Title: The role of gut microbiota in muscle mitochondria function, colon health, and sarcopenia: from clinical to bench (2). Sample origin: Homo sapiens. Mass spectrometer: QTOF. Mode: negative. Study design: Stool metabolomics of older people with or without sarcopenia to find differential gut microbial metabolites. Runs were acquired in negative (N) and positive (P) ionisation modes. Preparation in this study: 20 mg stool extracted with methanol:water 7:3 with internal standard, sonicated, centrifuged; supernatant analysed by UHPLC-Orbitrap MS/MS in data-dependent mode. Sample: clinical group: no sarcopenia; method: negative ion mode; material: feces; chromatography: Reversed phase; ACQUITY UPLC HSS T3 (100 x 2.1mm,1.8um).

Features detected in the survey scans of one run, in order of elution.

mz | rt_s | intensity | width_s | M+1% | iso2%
87.046 | 72 | 1.5e3 | 5 | - | -
266.078 | 72 | 1.4e3 | 3 | - | -
186.077 | 72 | 6.0e2 | 6 | - | -
231.099 | 72 | 3.1e2 | 6 | - | -
983.993 | 72 | 2.4e2 | 3 | - | -
113.025 | 72 | 6.3e2 | 8 | - | -
306.119 | 72 | 4.5e2 | 3 | - | -
173.046 | 72 | 4.2e2 | 6 | - | -
228.097 | 72 | 3.3e2 | 3 | - | -
116.018 | 73 | 1.3e3 | 5 | - | -
232.028 | 73 | 7.8e2 | 3 | - | -
128.018 | 73 | 4.5e2 | 3 | - | -
349.071 | 73 | 1.1e3 | 3 | - | -
147.067 | 73 | 3.2e2 | 2 | - | -
221.988 | 74 | 4.6e2 | 3 | - | -
147.976 | 74 | 3.7e2 | 3 | - | -
333.076 | 74 | 1.3e3 | 4 | - | -
194.083 | 74 | 7.7e2 | 4 | - | -
120.038 | 74 | 5.1e2 | 4 | - | -
265.078 | 74 | 4.8e2 | 2 | - | -
99.009 | 75 | 1.1e3 | 4 | - | -
127.871 | 75 | 8.7e2 | 34 | - | -
360.071 | 75 | 7.6e2 | 4 | - | -
285.880 | 75 | 6.5e2 | 5 | - | -
240.994 | 75 | 5.1e2 | 4 | - | -
175.972 | 75 | 3.3e2 | 2 | - | -
124.041 | 75 | 3.1e2 | 3 | - | -
241.884 | 75 | 1.2e3 | 4 | - | -
238.072 | 75 | 1.1e3 | 5 | - | -
277.860 | 75 | 8.7e2 | 4 | - | -
206.021 | 75 | 6.2e2 | 6 | - | -
378.917 | 75 | 3.8e2 | 27 | - | -
197.068 | 76 | 1.0e3 | 4 | - | -
279.858 | 76 | 7.1e2 | 4 | - | -
243.882 | 76 | 5.8e2 | 5 | - | -
254.069 | 77 | 4.4e2 | 6 | - | -
341.135 | 77 | 3.8e2 | 2 | - | -
303.050 | 77 | 1.2e3 | 4 | 22 | 36
263.044 | 77 | 1.0e3 | 4 | - | -
387.908 | 77 | 7.4e2 | 3 | - | -
165.042 | 77 | 6.1e2 | 4 | - | -
365.043 | 77 | 6.1e2 | 3 | - | -
389.905 | 77 | 6.0e2 | 4 | - | -
311.134 | 77 | 4.9e2 | 4 | - | -
290.062 | 77 | 3.7e2 | 3 | - | -
352.050 | 77 | 3.2e2 | 2 | - | -
191.002 | 78 | 1.2e3 | 3 | - | -
330.069 | 78 | 1.1e3 | 4 | - | -
150.042 | 78 | 7.8e2 | 4 | - | -
225.063 | 78 | 7.6e2 | 4 | - | -
351.932 | 78 | 6.3e2 | 3 | - | -
391.937 | 78 | 6.0e2 | 4 | - | -
535.152 | 78 | 4.9e2 | 2 | - | -
353.928 | 78 | 4.5e2 | 2 | - | -
409.979 | 78 | 4.5e2 | 3 | - | -
393.935 | 78 | 3.7e2 | 2 | - | -
353.055 | 78 | 3.7e2 | 5 | - | -
102.056 | 78 | 3.3e2 | 5 | - | -
387.023 | 78 | 3.0e2 | 3 | - | -
509.197 | 78 | 7.5e2 | 4 | - | -
153.032 | 78 | 6.1e2 | 3 | - | -
145.041 | 78 | 4.3e2 | 3 | - | -
265.041 | 78 | 3.4e2 | 3 | - | -
282.083 | 79 | 1.7e3 | 5 | - | -
227.904 | 79 | 5.9e2 | 24 | - | -
346.064 | 79 | 5.8e2 | 3 | - | -
201.124 | 79 | 5.3e2 | 5 | - | -
108.021 | 79 | 4.0e2 | 2 | - | -
59.015 | 79 | 3.6e2 | 12 | - | -
205.071 | 79 | 3.5e2 | 9 | - | -
147.067 | 79 | 8.9e2 | 4 | - | -
255.135 | 79 | 3.1e2 | 2 | - | -
115.040 | 79 | 2.7e2 | 4 | - | -
203.997 | 80 | 8.0e2 | 5 | - | -
331.061 | 80 | 4.6e2 | 5 | - | -
232.083 | 80 | 3.6e2 | 3 | - | -
129.056 | 80 | 3.5e2 | 12 | - | -
201.010 | 80 | 5.8e2 | 5 | - | -
215.025 | 80 | 4.6e2 | 5 | - | -
242.068 | 81 | 3.9e2 | 3 | - | -
189.858 | 81 | 3.6e2 | 5 | - | -
344.076 | 81 | 9.4e2 | 4 | 36 | -
261.019 | 81 | 6.5e2 | 6 | - | -
201.835 | 81 | 4.2e2 | 9 | - | -
232.975 | 81 | 2.9e2 | 4 | - | -
311.088 | 82 | 6.9e2 | 7 | - | -
210.087 | 82 | 3.0e2 | 4 | - | -
151.888 | 83 | 2.9e2 | 3 | - | -
223.847 | 84 | 5.8e2 | 27 | - | -
273.107 | 84 | 5.4e2 | 5 | - | -
98.957 | 85 | 1.7e3 | 118 | - | -
125.874 | 85 | 1.3e3 | 33 | - | -
201.889 | 85 | 7.1e2 | 41 | - | -
222.830 | 85 | 6.4e2 | 128 | - | -
181.837 | 85 | 2.5e2 | 2 | - | -
178.834 | 85 | 9.7e2 | 66 | - | -
97.961 | 85 | 4.1e2 | 24 | - | -
188.093 | 85 | 3.4e2 | 3 | - | -
114.056 | 86 | 7.5e2 | 7 | - | -
81.954 | 86 | 3.4e2 | 4 | - | -
135.031 | 86 | 1.3e3 | 5 | - | -
287.054 | 86 | 6.4e2 | 5 | - | -
371.029 | 86 | 3.1e2 | 3 | - | -
261.055 | 86 | 3.1e2 | 3 | - | -
254.067 | 87 | 9.5e2 | 7 | - | -
375.942 | 87 | 4.8e2 | 4 | - | -
215.140 | 87 | 9.2e2 | 8 | - | -
159.066 | 87 | 4.4e2 | 4 | - | -
185.875 | 87 | 2.9e2 | 11 | - | -
176.837 | 88 | 1.2e3 | 64 | - | -
280.028 | 88 | 9.2e2 | 9 | - | -
158.082 | 88 | 5.6e2 | 4 | - | -
145.051 | 88 | 4.0e2 | 6 | - | -
102.056 | 88 | 3.3e2 | 3 | - | -
119.037 | 89 | 2.8e2 | 2 | - | -
211.072 | 89 | 7.0e2 | 7 | - | -
468.150 | 89 | 4.8e2 | 5 | - | -
302.066 | 89 | 4.2e2 | 4 | - | -
495.169 | 90 | 7.9e2 | 7 | - | -
124.891 | 90 | 3.8e2 | 23 | - | -
193.816 | 90 | 3.2e2 | 19 | - | -
194.049 | 90 | 3.8e2 | 6 | - | -
103.921 | 91 | 8.7e2 | 100 | - | -
393.893 | 91 | 3.6e2 | 21 | - | -
139.872 | 91 | 3.0e2 | 4 | - | -
158.847 | 92 | 3.7e2 | 28 | - | -
215.887 | 92 | 1.0e3 | 5 | - | -
182.046 | 92 | 7.8e2 | 9 | - | -
167.882 | 92 | 3.1e2 | 3 | - | -
145.862 | 93 | 4.4e2 | 23 | - | -
239.931 | 93 | 3.6e2 | 4 | - | -
253.860 | 93 | 4.6e2 | 4 | - | -
251.863 | 93 | 4.4e2 | 5 | - | -
200.863 | 93 | 3.6e2 | 5 | - | -
303.050 | 93 | 3.1e2 | 4 | - | -
151.026 | 94 | 9.7e2 | 5 | - | -
257.077 | 94 | 8.9e2 | 6 | - | -
177.845 | 94 | 7.7e2 | 31 | - | -
335.044 | 94 | 5.4e2 | 5 | - | -
275.907 | 94 | 3.7e2 | 3 | - | -
186.856 | 94 | 3.6e2 | 17 | - | -
181.838 | 94 | 3.2e2 | 6 | - | -
197.903 | 94 | 3.2e2 | 10 | - | -
59.015 | 94 | 3.1e2 | 5 | - | -
217.883 | 94 | 6.6e2 | 5 | - | -
293.054 | 94 | 6.3e2 | 5 | - | -
138.056 | 94 | 4.5e2 | 9 | - | -
268.077 | 94 | 3.6e2 | 4 | - | -
320.073 | 94 | 3.5e2 | 4 | - | -
156.067 | 94 | 3.3e2 | 3 | - | -
255.859 | 94 | 3.3e2 | 4 | - | -
267.936 | 94 | 2.8e2 | 3 | - | -
186.883 | 94 | 2.6e2 | 10 | - | -
133.014 | 95 | 2.8e2 | 6 | - | -
1036.992 | 95 | 2.5e2 | 4 | - | -
253.082 | 96 | 4.5e2 | 6 | - | -
384.934 | 96 | 4.2e2 | 79 | - | -
179.841 | 97 | 7.2e2 | 21 | - | -
243.897 | 97 | 6.2e2 | 23 | - | -
155.035 | 97 | 5.0e2 | 8 | - | -
203.055 | 97 | 4.2e2 | 5 | - | -
195.933 | 97 | 3.5e2 | 13 | - | -
194.928 | 97 | 8.9e2 | 24 | - | -
539.139 | 97 | 4.9e2 | 4 | - | -
183.029 | 98 | 4.8e2 | 5 | - | -
210.900 | 98 | 4.5e2 | 31 | - | -
226.036 | 98 | 4.5e2 | 7 | - | -
203.886 | 99 | 5.3e2 | 41 | - | -
189.957 | 99 | 1.2e3 | 69 | - | -
184.885 | 99 | 4.5e2 | 24 | - | -
359.156 | 99 | 2.8e2 | 3 | - | -
258.145 | 100 | 4.9e2 | 5 | - | -
225.930 | 100 | 7.5e2 | 42 | - | -
209.949 | 100 | 4.6e2 | 41 | - | -
141.017 | 101 | 4.3e2 | 22 | - | -
180.831 | 102 | 3.2e2 | 9 | - | -
59.015 | 102 | 2.8e2 | 5 | - | -
134.047 | 102 | 7.7e2 | 4 | - | -
295.870 | 102 | 7.0e2 | 4 | - | -
302.065 | 102 | 6.0e2 | 3 | - | -
266.949 | 102 | 3.3e2 | 3 | - | -
390.954 | 103 | 3.7e2 | 2 | - | -
983.989 | 103 | 3.5e2 | 4 | - | -
274.093 | 103 | 3.2e2 | 6 | - | -
282.919 | 103 | 3.2e2 | 4 | - | -
281.913 | 103 | 2.7e2 | 2 | - | -
257.897 | 103 | 1.2e3 | 5 | - | -
113.025 | 103 | 1.2e3 | 5 | - | -
201.124 | 103 | 8.9e2 | 7 | - | -
69.035 | 103 | 8.5e2 | 5 | - | -
250.983 | 103 | 5.1e2 | 6 | - | -
183.879 | 103 | 3.7e2 | 3 | - | -
195.053 | 104 | 1.5e3 | 4 | - | -
387.140 | 104 | 9.4e2 | 7 | - | -
231.977 | 104 | 5.2e2 | 5 | - | -
216.012 | 104 | 4.3e2 | 4 | - | -
110.984 | 104 | 2.9e2 | 3 | - | -
217.119 | 104 | 5.5e2 | 6 | - | -
153.017 | 104 | 4.7e2 | 5 | - | -
256.082 | 104 | 4.3e2 | 5 | - | -
241.920 | 104 | 3.0e2 | 2 | - | -
259.894 | 104 | 2.8e2 | 3 | - | -
117.055 | 105 | 1.4e3 | 4 | - | -
197.068 | 105 | 1.3e3 | 4 | - | -
231.135 | 105 | 5.9e2 | 5 | - | -
161.082 | 105 | 4.1e2 | 4 | - | -
237.099 | 105 | 4.4e2 | 4 | - | -
314.062 | 106 | 8.6e2 | 5 | - | -
223.845 | 106 | 4.3e2 | 17 | - | -
358.051 | 106 | 1.2e3 | 6 | - | -
130.943 | 106 | 5.5e2 | 67 | - | -
316.059 | 106 | 3.4e2 | 3 | - | -
121.923 | 106 | 3.2e2 | 5 | - | -
291.988 | 107 | 5.2e2 | 88 | - | -
360.050 | 107 | 4.9e2 | 4 | - | -
202.072 | 107 | 6.1e2 | 8 | - | -
269.113 | 107 | 5.9e2 | 4 | - | -
122.894 | 108 | 1.2e3 | 60 | - | -
123.902 | 108 | 3.9e2 | 2 | - | -
201.835 | 108 | 3.6e2 | 8 | - | -
227.931 | 108 | 2.6e2 | 3 | - | -
146.939 | 108 | 2.6e2 | 3 | - | -
249.978 | 108 | 1.5e3 | 86 | - | -
284.021 | 108 | 7.0e2 | 3 | - | -
530.128 | 108 | 4.9e2 | 3 | - | -
258.145 | 108 | 4.8e2 | 6 | - | -
279.020 | 108 | 3.8e2 | 3 | - | -
198.077 | 108 | 3.7e2 | 6 | - | -
166.865 | 108 | 3.3e2 | 3 | - | -
579.145 | 109 | 9.0e2 | 4 | - | -
249.049 | 109 | 5.7e2 | 4 | - | -
254.975 | 109 | 4.2e2 | 3 | - | -
246.075 | 109 | 3.9e2 | 3 | - | -
147.045 | 109 | 1.6e3 | 4 | - | -
103.055 | 109 | 4.8e2 | 3 | - | -
186.856 | 109 | 3.6e2 | 12 | - | -
415.028 | 109 | 2.5e2 | 7 | - | -
222.030 | 110 | 5.2e2 | 3 | - | -
159.066 | 110 | 4.7e2 | 16 | - | -
359.124 | 110 | 4.5e2 | 2 | - | -
215.052 | 110 | 2.9e2 | 3 | - | -
198.907 | 110 | 2.9e2 | 5 | - | -
165.913 | 110 | 7.5e2 | 42 | - | -
331.114 | 110 | 4.2e2 | 2 | - | -
59.015 | 110 | 4.0e2 | 3 | - | -
393.893 | 110 | 3.0e2 | 15 | - | -
196.061 | 110 | 2.5e2 | 3 | - | -
175.062 | 111 | 9.5e2 | 7 | - | -
97.961 | 111 | 3.6e2 | 14 | - | -
187.108 | 112 | 1.1e3 | 5 | - | -
227.904 | 112 | 3.7e2 | 5 | - | -
392.966 | 112 | 3.0e2 | 2 | - | -
403.921 | 112 | 1.6e3 | 4 | - | -
304.078 | 112 | 1.5e3 | 4 | - | -
301.104 | 112 | 1.4e3 | 4 | - | -
173.082 | 112 | 1.2e3 | 4 | - | -
108.046 | 112 | 8.1e2 | 5 | - | -
405.918 | 112 | 5.8e2 | 3 | - | -
211.083 | 112 | 4.0e2 | 2 | - | -
225.088 | 112 | 3.7e2 | 3 | - | -
124.891 | 112 | 3.6e2 | 10 | - | -
414.036 | 112 | 3.4e2 | 3 | - | -
514.892 | 112 | 2.7e2 | 5 | - | -
82.030 | 113 | 1.2e3 | 7 | - | -
152.036 | 113 | 1.0e3 | 6 | - | -
389.991 | 113 | 5.0e2 | 3 | - | -
141.017 | 113 | 3.5e2 | 11 | - | -
231.135 | 113 | 6.5e2 | 5 | - | -
180.831 | 113 | 2.7e2 | 4 | - | -
259.129 | 114 | 6.4e2 | 6 | - | -
232.975 | 114 | 4.0e2 | 33 | - | -
198.077 | 114 | 3.6e2 | 2 | - | -
267.073 | 115 | 6.0e2 | 3 | - | -
240.051 | 115 | 6.0e2 | 9 | - | -
197.903 | 115 | 3.3e2 | 6 | - | -
289.106 | 115 | 3.1e2 | 2 | - | -
253.130 | 116 | 1.2e3 | 3 | - | -
570.133 | 116 | 8.8e2 | 5 | - | -
59.015 | 116 | 4.1e2 | 8 | - | -
173.045 | 116 | 7.4e2 | 5 | - | -
210.124 | 116 | 4.8e2 | 2 | - | -
145.862 | 116 | 4.2e2 | 17 | - | -
210.900 | 116 | 3.6e2 | 9 | - | -
331.114 | 116 | 3.5e2 | 2 | - | -
121.923 | 116 | 3.2e2 | 4 | - | -
105.002 | 117 | 5.7e2 | 4 | - | -
245.895 | 117 | 3.6e2 | 6 | - | -
184.884 | 117 | 3.4e2 | 13 | - | -
195.933 | 117 | 4.2e2 | 8 | - | -
358.976 | 117 | 3.4e2 | 6 | - | -
115.040 | 118 | 6.0e2 | 6 | - | -
563.149 | 119 | 8.4e2 | 2 | - | -
211.083 | 119 | 2.9e2 | 6 | - | -
194.083 | 119 | 2.6e2 | 3 | - | -
238.072 | 120 | 1.4e3 | 9 | - | -
188.035 | 120 | 1.5e3 | 6 | - | -
530.128 | 120 | 6.0e2 | 2 | - | -
80.966 | 120 | 2.4e2 | 5 | - | -
257.897 | 121 | 1.5e3 | 5 | - | -
161.082 | 121 | 1.2e3 | 4 | - | -
232.028 | 121 | 9.2e2 | 5 | - | -
250.983 | 121 | 5.3e2 | 5 | - | -
116.050 | 121 | 5.2e2 | 6 | - | -
335.043 | 121 | 4.3e2 | 4 | - | -
293.873 | 121 | 1.5e3 | 4 | - | -
216.012 | 121 | 5.5e2 | 4 | - | -
320.920 | 121 | 5.4e2 | 3 | - | -
114.092 | 121 | 4.8e2 | 2 | - | -
214.880 | 121 | 2.7e2 | 3 | - | -
113.025 | 122 | 1.3e3 | 4 | - | -
295.870 | 122 | 5.7e2 | 5 | - | -
116.072 | 122 | 3.8e2 | 2 | - | -
231.978 | 122 | 4.2e2 | 3 | - | -
254.079 | 123 | 7.7e2 | 3 | - | -
259.130 | 123 | 4.6e2 | 4 | - | -
88.041 | 123 | 1.5e3 | 3 | - | -
271.014 | 123 | 1.1e3 | 3 | - | -
437.214 | 123 | 1.0e3 | 2 | - | -
303.080 | 123 | 8.9e2 | 3 | - | -
382.938 | 123 | 7.7e2 | 3 | - | -
316.072 | 123 | 6.6e2 | 3 | - | -
338.052 | 123 | 6.6e2 | 3 | - | -
361.009 | 123 | 5.0e2 | 2 | - | -
276.062 | 123 | 4.9e2 | 2 | - | -
346.962 | 123 | 2.7e2 | 2 | - | -
195.053 | 124 | 8.3e2 | 2 | - | -
188.003 | 125 | 3.7e2 | 5 | - | -
214.880 | 125 | 3.0e2 | 5 | - | -
201.888 | 126 | 5.4e2 | 21 | - | -
187.012 | 126 | 3.9e2 | 3 | - | -
436.000 | 126 | 3.6e2 | 3 | - | -
434.004 | 126 | 1.7e3 | 4 | - | -
94.992 | 126 | 9.2e2 | 4 | - | -
148.018 | 126 | 8.8e2 | 4 | - | -
364.150 | 126 | 7.3e2 | 3 | - | -
223.844 | 126 | 4.8e2 | 19 | - | -
450.030 | 126 | 4.0e2 | 4 | - | -
203.886 | 126 | 3.7e2 | 14 | - | -
239.056 | 127 | 5.7e2 | 3 | - | -
197.903 | 128 | 2.7e2 | 4 | - | -
305.043 | 128 | 2.5e2 | 4 | - | -
203.056 | 129 | 9.7e2 | 5 | - | -
269.066 | 129 | 5.9e2 | 6 | - | -
145.862 | 129 | 4.2e2 | 15 | - | -
245.895 | 129 | 2.7e2 | 3 | - | -
294.044 | 129 | 8.1e2 | 7 | - | -
117.056 | 129 | 8.1e2 | 4 | - | -
94.031 | 129 | 3.3e2 | 3 | - | -
514.892 | 129 | 2.6e2 | 2 | - | -
211.083 | 130 | 1.2e3 | 3 | - | -
168.887 | 130 | 1.1e3 | 60 | - | -
243.896 | 130 | 5.1e2 | 18 | - | -
314.126 | 130 | 4.4e2 | 2 | - | -
315.085 | 131 | 7.2e2 | 4 | - | -
236.056 | 131 | 7.1e2 | 7 | - | -
269.114 | 131 | 4.5e2 | 2 | - | -
162.808 | 131 | 3.2e2 | 4 | - | -
189.076 | 132 | 1.1e3 | 6 | - | -
282.090 | 133 | 6.8e2 | 2 | - | -
209.949 | 133 | 5.1e2 | 13 | - | -
124.891 | 133 | 2.9e2 | 4 | - | -
201.025 | 133 | 2.3e2 | 3 | - | -
224.827 | 133 | 6.6e2 | 72 | - | -
113.025 | 133 | 2.8e2 | 4 | - | -
142.033 | 134 | 8.7e2 | 4 | - | -
187.061 | 134 | 4.8e2 | 4 | - | -
245.895 | 134 | 2.7e2 | 4 | - | -
184.884 | 134 | 3.3e2 | 4 | - | -
211.047 | 135 | 1.3e3 | 3 | - | -
233.102 | 135 | 7.0e2 | 2 | - | -
189.040 | 135 | 6.3e2 | 2 | - | -
157.014 | 135 | 5.3e2 | 4 | - | -
471.209 | 135 | 3.6e2 | 5 | - | -
186.023 | 135 | 6.4e2 | 4 | - | -
251.031 | 136 | 6.3e2 | 4 | - | -
364.871 | 136 | 5.5e2 | 3 | - | -
225.076 | 136 | 5.2e2 | 2 | - | -
132.046 | 136 | 4.8e2 | 3 | - | -
176.036 | 136 | 4.2e2 | 3 | - | -
117.020 | 136 | 4.2e2 | 28 | - | -
159.032 | 136 | 1.4e3 | 4 | - | -
117.035 | 136 | 1.1e3 | 3 | - | -
135.046 | 136 | 5.5e2 | 3 | - | -
285.037 | 136 | 5.0e2 | 3 | - | -
368.882 | 136 | 4.9e2 | 2 | - | -
325.995 | 136 | 3.8e2 | 3 | - | -
222.041 | 137 | 5.1e2 | 3 | - | -
433.153 | 137 | 9.1e2 | 3 | - | -
158.847 | 137 | 3.8e2 | 14 | - | -
210.077 | 138 | 6.5e2 | 4 | - | -
97.960 | 138 | 2.8e2 | 3 | - | -
214.880 | 138 | 2.6e2 | 2 | - | -
545.127 | 138 | 8.7e2 | 3 | - | -
94.030 | 138 | 4.6e2 | 8 | - | -
124.041 | 139 | 1.5e3 | 4 | - | -
99.009 | 139 | 4.9e2 | 5 | - | -
346.900 | 139 | 4.5e2 | 2 | - | -
282.090 | 139 | 1.4e3 | 4 | - | -
326.080 | 139 | 1.4e3 | 4 | 25 | 41
391.111 | 139 | 1.3e3 | 2 | - | -
